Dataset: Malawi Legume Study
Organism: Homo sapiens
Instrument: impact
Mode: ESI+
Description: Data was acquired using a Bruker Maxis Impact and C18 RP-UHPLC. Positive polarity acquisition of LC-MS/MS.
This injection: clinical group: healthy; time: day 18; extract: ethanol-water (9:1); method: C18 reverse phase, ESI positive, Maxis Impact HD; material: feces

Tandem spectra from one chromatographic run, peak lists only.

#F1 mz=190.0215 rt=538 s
-----
87.0190 (65),
87.9774 (57),
104.0085 (85),
104.0461 (89),
105.0014 (33),
105.0436 (24),
130.0218 (37),
131.0299 (39),
148.0068 (100),
148.0858 (39),
150.0735 (36),
165.9784 (37),
172.0817 (57)
-----

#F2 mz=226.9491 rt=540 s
-----
90.9233 (6),
90.9768 (100),
117.9775 (6),
128.1065 (7),
158.9642 (32),
161.9738 (6),
180.0229 (6),
184.0227 (10),
184.8744 (5),
209.1476 (7)
-----

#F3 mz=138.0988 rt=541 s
-----
79.0181 (5),
83.0858 (5),
92.0546 (4),
93.0678 (5),
96.0840 (5),
122.0752 (5),
138.1025 (100)
-----

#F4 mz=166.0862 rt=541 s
-----
84.0433 (7),
124.0868 (100),
125.0838 (10),
148.0873 (16)
-----

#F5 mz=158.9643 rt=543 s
-----
90.9755 (100),
118.0647 (9),
123.1258 (11)
-----

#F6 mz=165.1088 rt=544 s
-----
83.0597 (5),
107.0620 (9),
124.0859 (100),
125.0736 (5),
148.0826 (20),
149.0836 (10),
165.1104 (47)
-----

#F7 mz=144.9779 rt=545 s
-----
121.9659 (100),
123.9684 (6),
131.9613 (12)
-----

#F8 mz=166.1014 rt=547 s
-----
121.0789 (4),
124.0866 (100),
125.0691 (10),
125.0856 (12),
148.0846 (7)
-----

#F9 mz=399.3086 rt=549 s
-----
133.0853 (2),
137.0554 (3),
163.9839 (2),
166.0955 (3),
168.0703 (2),
169.0087 (2),
184.8819 (2),
197.0766 (3),
216.9144 (2),
234.1195 (3),
239.1215 (2),
263.9475 (2),
277.1508 (2),
284.8159 (6),
293.1846 (4),
293.9068 (3),
302.8210 (3),
339.1073 (2),
339.1549 (2),
397.1952 (5),
397.2928 (5),
399.3084 (100)
-----

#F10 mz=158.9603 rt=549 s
-----
90.9762 (100),
114.0887 (6),
115.9772 (6)
-----

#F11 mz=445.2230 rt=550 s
-----
80.9475 (11),
90.9691 (5),
152.9655 (11),
158.9619 (6),
178.0807 (5),
190.0239 (6),
196.8410 (8),
216.9247 (11),
221.9911 (7),
233.0798 (5),
242.9221 (8),
263.9579 (8),
278.9768 (7),
337.1099 (5),
357.1819 (10),
371.1384 (8),
391.2214 (5),
397.9521 (6),
399.2386 (10),
443.1861 (6),
443.2367 (10),
443.3353 (100)
-----

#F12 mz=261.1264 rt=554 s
-----
90.9769 (10),
118.0288 (5),
126.0255 (9),
150.1058 (10),
188.0974 (4),
190.1172 (8),
220.1358 (5),
259.1595 (6),
261.1300 (100)
-----

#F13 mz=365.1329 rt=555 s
-----
90.9757 (8),
105.0343 (1),
158.9646 (2),
161.0145 (2),
184.9860 (2),
185.0979 (2),
195.9742 (2),
206.8432 (2),
206.8933 (2),
226.9503 (12),
233.0706 (2),
243.1012 (3),
252.8806 (2),
259.2172 (2),
295.8988 (2),
299.0016 (2),
304.1241 (2),
319.2001 (2),
322.1804 (2),
363.1586 (2),
363.2083 (3),
365.1362 (100)
-----

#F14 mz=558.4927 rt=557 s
-----
87.0437 (49),
90.9727 (15),
158.9659 (27),
176.0391 (15),
200.9474 (21),
216.9252 (15),
226.9507 (36),
240.2804 (18),
255.2930 (16),
262.2515 (17),
301.0058 (17),
352.8992 (26),
353.8282 (17),
515.3230 (30),
538.5258 (16),
539.5291 (15),
555.3638 (18),
555.6947 (20),
556.3811 (17),
556.5341 (25),
556.8825 (18),
558.4852 (100)
-----

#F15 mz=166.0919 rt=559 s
-----
83.0610 (7),
84.0434 (9),
124.0868 (100),
125.0702 (11),
125.0878 (8),
148.0863 (5),
151.0143 (4)
-----

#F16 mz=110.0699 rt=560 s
-----
97.0053 (11),
100.9478 (8),
106.0137 (9),
110.0722 (100)
-----

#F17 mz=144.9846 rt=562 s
-----
121.9658 (100),
123.9637 (5),
131.9634 (14),
144.9811 (25)
-----

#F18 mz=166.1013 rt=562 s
-----
84.0452 (4),
107.0588 (4),
124.0859 (100),
125.0844 (16),
148.0865 (14),
150.0637 (5)
-----

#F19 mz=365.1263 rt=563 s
-----
90.9764 (100),
99.0340 (13),
114.0876 (15),
137.0591 (11),
147.0148 (13),
158.9634 (63),
162.0713 (22),
167.0681 (13),
170.0315 (16),
176.9753 (10),
184.8890 (18),
191.0630 (10),
191.0860 (17),
197.0796 (11),
226.9513 (93),
243.0918 (26),
282.2448 (17),
307.1995 (10),
320.8683 (13),
356.3304 (14),
362.1398 (11),
363.1768 (12)
-----

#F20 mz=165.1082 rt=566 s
-----
120.0795 (5),
124.0863 (100),
125.0730 (9),
141.0673 (4),
148.0918 (17)
-----

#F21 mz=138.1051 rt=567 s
-----
91.0536 (4),
96.0776 (4),
97.0778 (4),
121.0724 (6),
122.0885 (6),
124.0848 (6),
135.0903 (5),
138.1021 (100)
-----

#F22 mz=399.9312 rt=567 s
-----
91.0513 (47),
109.8820 (42),
151.0738 (49),
157.0889 (53),
165.0867 (36),
166.1712 (100),
191.8974 (44),
196.1033 (47),
212.0994 (56),
226.9473 (40),
234.0210 (36),
262.1202 (47),
275.0505 (44),
295.9673 (69),
303.8283 (44),
342.7807 (51),
345.1194 (44),
353.2300 (71),
360.1900 (47),
386.2636 (38),
398.1677 (40),
398.3583 (53)
-----

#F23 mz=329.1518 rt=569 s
-----
131.0823 (6),
148.0894 (8),
149.0602 (30),
151.1138 (7),
152.0069 (7),
158.9641 (25),
165.1104 (6),
179.1446 (5),
181.0875 (8),
207.1239 (21),
208.1218 (6),
227.1203 (7),
255.1268 (8),
258.7280 (6),
269.1408 (8),
273.0113 (6),
283.1419 (10),
285.1423 (7),
290.1335 (6),
311.1942 (6),
327.1727 (7),
329.1528 (100)
-----

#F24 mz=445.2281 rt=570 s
-----
100.1117 (4),
123.0409 (5),
141.0914 (4),
147.0095 (4),
165.0518 (6),
215.1254 (4),
216.9212 (4),
225.0839 (5),
255.1312 (6),
259.0377 (4),
262.8538 (4),
263.9546 (6),
315.0821 (7),
331.9377 (4),
333.1096 (6),
336.1294 (4),
343.1755 (4),
397.7534 (5),
399.2337 (4),
443.2259 (10),
443.3354 (59),
445.2347 (100)
-----

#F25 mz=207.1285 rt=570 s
-----
83.0608 (12),
124.0828 (9),
125.0716 (11),
139.0866 (14),
148.0837 (10),
150.0666 (25),
150.1022 (9),
162.1039 (10),
164.0767 (9),
165.0800 (12),
165.1133 (100),
166.0985 (34),
166.1174 (37),
167.1015 (13),
188.1138 (10),
190.0961 (8),
191.0900 (7)
-----

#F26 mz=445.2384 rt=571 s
-----
158.9649 (6),
179.0639 (6),
190.0168 (3),
212.0409 (2),
237.1474 (5),
259.0333 (4),
270.1110 (2),
271.1081 (2),
310.9821 (2),
315.0988 (4),
331.9491 (3),
332.9653 (3),
352.9099 (2),
378.3106 (2),
389.1664 (8),
399.2337 (3),
407.2441 (3),
443.2263 (11),
443.2919 (9),
443.3361 (57),
443.4213 (5),
445.2354 (100)
-----

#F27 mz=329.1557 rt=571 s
-----
80.0224 (13),
90.9783 (34),
100.1101 (11),
124.0863 (10),
138.0600 (8),
147.1135 (7),
149.0606 (25),
152.0094 (10),
158.9658 (38),
186.2230 (9),
191.0228 (12),
195.0995 (11),
197.1350 (7),
239.0945 (9),
260.9529 (8),
283.1509 (20),
310.3197 (7),
311.1471 (9),
313.1695 (9),
313.2793 (8),
327.1432 (13),
329.1552 (100)
-----

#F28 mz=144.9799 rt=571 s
-----
121.9655 (100),
122.9714 (4),
123.9632 (11),
131.9617 (13),
144.9816 (25)
-----

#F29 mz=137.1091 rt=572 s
-----
113.0223 (13),
119.0580 (11),
120.0835 (11),
137.1062 (100)
-----

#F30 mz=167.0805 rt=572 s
-----
124.0865 (100),
125.0767 (10),
150.0714 (6)
-----

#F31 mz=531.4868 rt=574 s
-----
87.0474 (5),
90.9757 (23),
155.9619 (5),
158.9618 (8),
198.9068 (5),
226.9500 (48),
227.0349 (6),
259.0081 (5),
298.9792 (8),
316.9633 (6),
337.1037 (5),
358.0348 (8),
358.1695 (5),
362.9269 (6),
436.9409 (12),
454.8488 (5),
509.9755 (6),
514.1446 (5),
529.2715 (6),
529.3467 (8),
529.5003 (6),
531.4860 (100)
-----

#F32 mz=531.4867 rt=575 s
-----
90.9770 (8),
95.0843 (2),
100.1098 (2),
101.0717 (3),
125.0613 (2),
158.9612 (9),
159.9692 (2),
191.0096 (2),
226.9493 (20),
235.1502 (2),
263.9509 (2),
331.9434 (2),
332.6832 (2),
354.9239 (2),
354.9901 (2),
381.1243 (2),
400.0491 (2),
416.9697 (2),
448.0290 (2),
454.9471 (2),
529.3706 (3),
531.4892 (100)
-----

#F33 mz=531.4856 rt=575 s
-----
90.9766 (4),
137.0961 (1),
141.0007 (1),
158.9644 (2),
176.1116 (1),
190.0184 (2),
209.0682 (1),
226.9212 (2),
226.9515 (17),
231.9888 (1),
233.0238 (1),
253.9216 (2),
258.9612 (1),
303.0238 (1),
318.9626 (1),
331.9346 (1),
362.9319 (1),
454.9467 (1),
487.0017 (1),
529.2523 (2),
529.3663 (2),
531.4865 (100)
-----

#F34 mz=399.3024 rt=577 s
-----
150.0637 (3),
151.1642 (5),
158.9636 (5),
179.0566 (4),
184.0149 (5),
184.8890 (3),
184.9725 (3),
196.1065 (3),
221.1084 (3),
226.9447 (3),
266.9003 (3),
327.2018 (3),
337.1094 (4),
339.9379 (5),
354.9772 (3),
356.9727 (3),
377.8093 (3),
397.1813 (3),
397.2337 (6),
397.2940 (17),
397.3317 (3),
399.3081 (100)
-----

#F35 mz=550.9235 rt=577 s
-----
102.0750 (62),
162.1929 (64),
170.0265 (64),
190.0246 (58),
199.1040 (62),
204.0038 (68),
219.0946 (52),
235.9521 (60),
272.1026 (74),
298.3434 (66),
314.1166 (52),
324.9438 (52),
337.1475 (50),
339.1199 (50),
354.0092 (64),
398.1007 (56),
489.4014 (76),
507.3369 (56),
509.4083 (58),
530.3569 (52),
530.8406 (52),
548.5203 (100)
-----

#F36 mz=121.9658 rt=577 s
-----
96.0782 (5),
121.9651 (100)
-----

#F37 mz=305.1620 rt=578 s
-----
87.9774 (30),
90.9748 (32),
91.0576 (76),
104.0066 (49),
113.0547 (43),
116.1055 (32),
127.0258 (28),
148.0070 (34),
151.0101 (51),
158.9635 (30),
168.0357 (51),
169.0356 (63),
170.0303 (100),
190.0187 (34),
191.0107 (33),
209.2176 (41),
258.0048 (33),
265.0261 (29),
265.2008 (42),
277.1715 (32),
286.1457 (33),
303.1466 (78)
-----

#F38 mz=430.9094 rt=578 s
-----
90.9764 (26),
123.0410 (9),
149.1301 (7),
158.9630 (28),
159.1194 (6),
160.9721 (7),
162.0500 (8),
209.0395 (9),
209.0691 (7),
216.9219 (7),
226.9506 (100),
245.9303 (6),
264.8213 (7),
270.9626 (10),
305.9551 (6),
414.3020 (13),
428.2829 (11),
428.3123 (18),
429.0978 (11),
429.2157 (10),
429.2776 (27),
429.3206 (31)
-----

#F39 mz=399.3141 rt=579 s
-----
107.9692 (78),
123.0443 (52),
160.9712 (43),
163.0039 (48),
166.0938 (40),
170.0258 (40),
191.0708 (41),
204.9843 (45),
212.0395 (57),
216.1022 (47),
226.9559 (100),
232.0698 (45),
233.0302 (67),
270.9751 (52),
300.1711 (50),
333.0430 (64),
334.0417 (53),
353.2386 (50),
397.1896 (66),
397.2660 (62),
397.2929 (90),
397.3335 (45)
-----

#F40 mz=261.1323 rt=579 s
-----
90.9659 (5),
90.9774 (6),
123.0813 (5),
126.0257 (30),
150.1010 (5),
158.9678 (9),
175.1273 (5),
193.0592 (5),
193.9638 (4),
201.1304 (3),
202.0905 (5),
221.1465 (5),
244.1240 (5),
261.1288 (100)
-----

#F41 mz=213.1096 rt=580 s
-----
83.0235 (62),
89.9335 (55),
111.0876 (100),
139.0721 (57),
146.0859 (40),
147.0480 (64),
152.0070 (48),
152.0285 (60),
195.0114 (69),
195.9973 (67),
211.1162 (69)
-----

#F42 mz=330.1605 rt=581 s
-----
95.0859 (21),
99.0787 (27),
110.0835 (19),
111.0439 (19),
122.0979 (19),
124.0874 (25),
138.0625 (17),
147.0079 (17),
149.0609 (61),
165.1094 (18),
195.0788 (21),
195.9267 (17),
195.9720 (27),
201.1355 (17),
205.1965 (17),
207.1198 (59),
240.1597 (18),
263.9522 (28),
283.1524 (48),
309.1390 (20),
328.3648 (23),
330.1605 (100)
-----

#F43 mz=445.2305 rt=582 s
-----
100.1110 (7),
117.0866 (6),
128.0823 (6),
148.9226 (5),
218.1296 (6),
223.0987 (5),
226.9579 (7),
231.0157 (6),
259.0322 (12),
263.9632 (11),
277.0247 (5),
278.1514 (6),
311.9239 (7),
315.1029 (7),
333.1062 (11),
337.1868 (5),
341.1944 (6),
389.1648 (11),
399.2287 (9),
441.9999 (6),
443.2227 (16),
443.3331 (100)
-----

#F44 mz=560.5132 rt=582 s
-----
87.9768 (16),
155.1068 (16),
183.8922 (16),
190.0296 (15),
190.8871 (18),
226.9515 (33),
232.8998 (18),
235.0197 (15),
241.9644 (14),
251.8898 (16),
267.1185 (18),
280.2684 (16),
281.1384 (15),
317.1677 (16),
319.1597 (15),
336.9077 (14),
457.2801 (27),
515.3127 (39),
516.3108 (15),
558.2837 (25),
558.4974 (26),
560.5162 (100)
-----

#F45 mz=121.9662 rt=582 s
-----
83.0637 (11),
121.9655 (100)
-----

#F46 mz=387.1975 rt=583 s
-----
87.9760 (5),
135.0824 (5),
140.0695 (6),
147.0175 (9),
169.0321 (16),
191.0202 (13),
195.9797 (5),
212.1011 (6),
216.8732 (5),
223.0994 (6),
245.1455 (6),
256.1353 (7),
308.9556 (6),
316.9965 (6),
317.2111 (6),
341.1965 (12),
385.1214 (8),
385.1829 (12),
385.2251 (17),
385.2538 (36),
385.2908 (16),
387.1954 (100)
-----

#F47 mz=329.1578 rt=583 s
-----
90.9759 (100),
91.9840 (24),
135.0567 (27),
148.0093 (23),
148.0857 (25),
149.0632 (42),
159.9678 (49),
165.1101 (23),
166.0879 (22),
180.1691 (38),
183.0612 (94),
188.1029 (25),
189.1181 (27),
197.0788 (34),
200.1044 (31),
207.1192 (47),
234.1694 (30),
264.1124 (32),
283.1535 (34),
327.1404 (57),
327.1809 (28),
327.2481 (33)
-----

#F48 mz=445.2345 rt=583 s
-----
101.0693 (6),
102.0389 (4),
151.0700 (4),
167.1104 (5),
179.0701 (4),
186.1307 (4),
197.0750 (5),
213.9772 (4),
237.1411 (6),
253.1429 (5),
277.0476 (5),
315.1053 (7),
331.9450 (6),
333.1081 (7),
341.1910 (7),
345.1780 (9),
386.3087 (4),
399.2274 (6),
443.2244 (6),
443.2923 (12),
443.3349 (63),
445.2375 (100)
-----

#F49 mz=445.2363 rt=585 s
-----
97.0646 (6),
101.0709 (15),
106.9483 (5),
109.0696 (4),
179.0764 (5),
219.0920 (5),
238.9989 (4),
243.0376 (4),
259.0338 (5),
264.9304 (4),
272.2642 (4),
285.0089 (4),
288.0754 (4),
299.1497 (5),
302.2342 (5),
315.0977 (8),
343.1962 (5),
385.2113 (5),
399.2393 (6),
443.2111 (11),
443.3351 (80),
445.2381 (100)
-----

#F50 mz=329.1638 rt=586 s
-----
80.9465 (21),
90.9755 (100),
122.9699 (21),
123.0440 (63),
124.0861 (32),
135.1203 (25),
138.0604 (20),
146.1015 (27),
158.9675 (68),
165.1169 (68),
181.0855 (27),
207.1226 (45),
213.0699 (22),
216.9186 (19),
229.1355 (26),
229.1682 (26),
248.1249 (29),
270.2852 (31),
273.1502 (21),
283.1515 (49),
327.1436 (48),
327.2190 (41)
-----

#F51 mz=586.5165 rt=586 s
-----
80.9458 (16),
89.0594 (15),
157.0868 (10),
185.0815 (13),
195.9726 (28),
217.9555 (11),
226.9223 (10),
235.0244 (14),
267.1215 (22),
268.9595 (12),
284.9010 (15),
297.1730 (11),
306.0044 (15),
324.8973 (12),
337.0269 (11),
368.9485 (11),
370.0044 (10),
458.0132 (13),
544.8773 (12),
553.8868 (17),
584.5545 (11),
586.5237 (100)
-----

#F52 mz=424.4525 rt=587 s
-----
85.1042 (18),
90.9640 (13),
99.1168 (21),
123.0423 (13),
136.0545 (24),
162.9937 (15),
179.0695 (19),
190.9707 (17),
213.0538 (18),
226.9468 (19),
238.1274 (17),
242.1373 (18),
252.8103 (13),
288.9601 (19),
298.1479 (15),
302.1442 (14),
322.1568 (19),
357.9836 (13),
359.2231 (19),
409.1927 (13),
422.2466 (23),
424.4501 (100)
-----

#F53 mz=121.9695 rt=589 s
-----
96.0663 (6),
121.9663 (100)
-----

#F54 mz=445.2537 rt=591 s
-----
107.9672 (5),
123.0350 (5),
150.9384 (5),
179.0654 (9),
195.9723 (8),
197.0776 (5),
219.0255 (5),
226.9525 (9),
227.2376 (5),
255.0039 (6),
311.0812 (5),
331.9478 (6),
332.9879 (6),
349.1162 (5),
387.0594 (5),
389.1740 (8),
389.1949 (8),
399.2326 (7),
399.9302 (6),
443.2354 (17),
443.2880 (14),
443.3347 (100)
-----

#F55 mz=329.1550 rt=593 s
-----
89.0630 (8),
90.9528 (7),
90.9764 (12),
120.9815 (7),
124.0916 (8),
136.0923 (12),
150.0615 (7),
158.9608 (7),
162.9981 (13),
189.0110 (9),
191.0053 (11),
195.9686 (6),
197.0773 (26),
207.1347 (15),
215.0518 (8),
220.1862 (7),
223.9519 (7),
283.1400 (14),
290.1515 (7),
327.1430 (23),
327.2462 (20),
329.1577 (100)
-----

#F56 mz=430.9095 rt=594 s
-----
80.9488 (6),
90.9758 (57),
91.9797 (6),
127.0741 (6),
158.9432 (6),
158.9661 (27),
159.1183 (6),
172.9757 (7),
222.0928 (9),
226.9507 (100),
227.9569 (8),
229.0492 (8),
235.9655 (9),
293.1144 (9),
294.9301 (14),
361.1578 (7),
365.0626 (7),
365.1439 (11),
408.9844 (9),
428.3089 (9),
429.2253 (12),
429.3007 (22)
-----

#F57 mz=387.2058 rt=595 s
-----
87.9773 (42),
95.0491 (36),
97.0617 (40),
151.0108 (61),
152.0038 (32),
153.9656 (44),
168.9947 (32),
183.0399 (39),
190.0200 (65),
191.0126 (47),
218.9255 (49),
241.0509 (38),
255.1106 (83),
259.0023 (35),
317.2102 (62),
321.3120 (32),
341.2036 (39),
344.0310 (42),
360.9776 (47),
371.2458 (39),
385.2562 (100),
385.2885 (66)
-----

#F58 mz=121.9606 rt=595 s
-----
82.0619 (6),
83.0544 (7),
121.9643 (100)
-----

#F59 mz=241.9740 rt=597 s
-----
90.9776 (60),
113.1340 (40),
139.1232 (49),
148.0841 (64),
158.9617 (42),
172.0859 (44),
172.9815 (91),
173.9977 (64),
195.9407 (58),
201.0259 (38),
214.1689 (51),
214.9119 (38),
240.1247 (100)
-----

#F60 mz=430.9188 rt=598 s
-----
90.9771 (48),
100.1152 (8),
101.0684 (10),
136.0730 (9),
137.0213 (9),
158.9665 (20),
207.1199 (7),
214.9917 (8),
216.9804 (8),
226.8822 (7),
226.9512 (100),
232.9782 (9),
243.1107 (11),
254.8916 (8),
280.9393 (7),
294.9458 (9),
298.3483 (7),
383.2994 (7),
428.2420 (11),
428.2997 (14),
429.2881 (54),
429.3125 (55)
-----

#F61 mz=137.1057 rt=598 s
-----
95.0599 (10),
96.0399 (5),
121.0884 (4),
137.1083 (100)
-----

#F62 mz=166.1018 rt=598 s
-----
107.0586 (4),
124.0869 (100),
125.0858 (8),
148.0866 (6)
-----

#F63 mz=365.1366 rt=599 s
-----
89.0582 (1),
90.9581 (1),
90.9774 (5),
140.0649 (1),
158.9646 (5),
159.9634 (2),
169.0459 (1),
195.0667 (1),
226.9506 (13),
231.0811 (1),
243.1063 (1),
252.8837 (1),
271.0839 (1),
277.1855 (1),
277.9182 (1),
307.1524 (1),
322.0888 (1),
337.1724 (1),
347.3182 (1),
363.1792 (1),
363.2642 (1),
365.1366 (100)
-----
